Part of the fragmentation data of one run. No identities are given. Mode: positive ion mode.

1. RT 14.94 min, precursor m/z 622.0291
#mass, Relative
206.968, 4.70
212.917, 6.52
232.919, 3.26
247.933, 2.78
267.944, 4.92
269.942, 3.26
287.942, 3.63
291.936, 4.06
333.944, 3.85
352.938, 2.99
393.973, 4.28
413.980, 4.12
540.011, 11.76
622.031, 100.00

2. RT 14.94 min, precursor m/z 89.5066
#mass, Relative
77.001, 1.49
77.999, 11.51
81.939, 2.25
82.996, 3.49
85.022, 2.05
86.007, 1.97
86.020, 1.17
87.004, 100.00
88.004, 1.97

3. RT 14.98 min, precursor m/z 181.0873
#mass, Relative
97.968, 100.00
111.965, 9.33
112.956, 7.87
113.963, 70.51
115.980, 10.01
116.973, 6.00
118.943, 7.56
130.967, 8.34
131.974, 19.81
139.961, 5.63
141.958, 52.93
148.978, 6.15
157.974, 6.57
159.968, 37.70

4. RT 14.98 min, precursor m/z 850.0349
#mass, Relative
101.991, 12.15
181.947, 11.52
220.998, 13.09
267.082, 12.77
278.016, 13.39
316.899, 15.89
345.969, 14.33
563.959, 13.71
695.750, 15.26
709.670, 18.07
719.101, 14.01
765.699, 11.84
808.007, 100.00
809.014, 35.82

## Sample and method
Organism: Homo sapiens
Mass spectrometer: maXis 4G
Preparation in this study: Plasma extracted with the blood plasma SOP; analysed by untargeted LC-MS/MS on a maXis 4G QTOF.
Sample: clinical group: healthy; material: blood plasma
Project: Nobel twin study blood plasma
Keywords: blood, serum, twins, NAFLD, Cirrhosis
